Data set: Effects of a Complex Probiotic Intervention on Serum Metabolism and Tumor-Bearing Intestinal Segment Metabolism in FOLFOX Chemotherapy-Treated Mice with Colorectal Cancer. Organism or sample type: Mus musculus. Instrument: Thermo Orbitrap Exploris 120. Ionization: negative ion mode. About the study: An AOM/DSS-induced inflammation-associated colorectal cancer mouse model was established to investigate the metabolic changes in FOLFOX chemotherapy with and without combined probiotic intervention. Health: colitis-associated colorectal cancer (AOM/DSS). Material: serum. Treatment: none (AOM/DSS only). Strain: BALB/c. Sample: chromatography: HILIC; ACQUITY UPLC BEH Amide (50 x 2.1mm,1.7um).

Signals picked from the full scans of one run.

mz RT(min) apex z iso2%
472.289 0.67 2.8e5 - -
279.240 0.67 2.7e5 - -
159.102 0.68 1.6e6 - -
119.034 0.68 1.4e6 - -
461.310 0.68 1.4e6 1 -
75.008 0.68 1.2e6 - -
511.253 0.68 1.2e6 - -
994.617 0.68 1.2e6 1 -
101.060 0.68 9.5e5 - -
481.278 0.68 8.2e5 - -
159.029 0.68 7.0e5 - -
161.045 0.68 5.8e5 - -
910.598 0.68 5.3e5 - -
942.579 0.68 5.2e5 - -
513.269 0.68 5.0e5 - -
970.613 0.68 4.6e5 - -
435.346 0.68 4.1e5 - -
455.263 0.68 4.1e5 - -
874.573 0.68 3.7e5 - -
557.285 0.68 3.0e5 - -
249.024 0.68 2.8e5 - -
404.190 0.68 2.3e5 - -
299.076 0.69 1.8e6 1 -
263.043 0.69 1.4e6 - -
984.623 0.69 1.1e6 1 -
914.548 0.69 1.0e6 - -
962.629 0.69 8.6e5 1 -
986.635 0.69 7.9e5 - -
223.045 0.69 7.7e5 - -
195.050 0.69 5.9e5 - -
483.306 0.69 4.7e5 - -
888.592 0.69 4.4e5 - -
265.040 0.69 4.1e5 - -
788.542 0.69 3.1e5 - -
912.592 0.69 2.6e5 - -
399.183 0.71 1.7e6 - -
228.027 0.71 1.3e6 - -
509.237 0.71 1.2e6 - -
290.061 0.71 8.9e5 - -
369.299 0.71 7.7e5 - -
926.609 0.71 6.3e5 - -
512.267 0.71 5.6e5 - -
281.050 0.71 5.6e5 - -
172.990 0.71 4.1e5 - -
335.133 0.71 4.1e5 - -
377.232 0.71 4.0e5 - -
507.306 0.71 3.7e5 - -
230.024 0.71 3.7e5 - -
431.263 0.71 3.1e5 - -
796.545 0.71 2.5e5 - -
231.076 0.71 2.4e5 - -
187.133 0.72 1.3e6 - -
270.170 0.72 1.2e6 - -
531.270 0.72 9.4e5 1 -
871.686 0.72 5.5e5 1 -
245.117 0.72 5.5e5 - -
901.593 0.72 4.3e5 - -
247.133 0.72 3.8e5 - -
568.311 0.72 3.7e5 - -
448.218 0.72 3.6e5 - -
91.040 0.72 3.5e5 - -
365.180 0.72 2.7e5 - -
363.250 0.72 2.7e5 - -
555.270 0.73 1.0e6 1 -
255.159 0.73 9.7e5 - -
191.072 0.73 7.9e5 - -
277.073 0.73 6.1e5 - -
172.957 0.73 5.8e5 - -
151.060 0.73 5.6e5 - -
859.530 0.73 3.6e5 - -
232.923 0.73 2.9e5 - -
435.221 0.73 2.7e5 - -
423.164 0.73 2.7e5 - -
113.020 0.73 2.1e5 - -
368.082 0.73 2.1e5 - -
889.595 0.73 2.0e5 - -
922.572 0.73 2.0e5 - -
97.040 0.73 1.7e5 - -
190.035 0.74 9.1e5 - -
403.159 0.74 5.4e5 - -
102.019 0.74 4.9e5 - -
250.967 0.74 3.6e5 - -
367.283 0.74 2.7e5 - -
191.001 0.74 2.7e5 - -
958.594 0.74 2.5e5 - -
511.301 0.74 2.2e5 - -
496.245 0.74 2.2e5 - -
409.306 0.74 2.2e5 - -
80.965 0.74 1.6e5 - -
313.091 0.75 1.2e6 - -
91.055 0.75 8.5e5 - -
180.033 0.75 7.9e5 - -
135.044 0.75 5.3e5 - -
87.004 0.75 4.4e5 - -
309.117 0.75 3.9e5 - -
140.009 0.75 3.7e5 - -
321.136 0.75 3.2e5 - -
337.235 0.75 3.1e5 - -
311.167 0.75 3.0e5 - -
361.234 0.75 1.9e5 - -
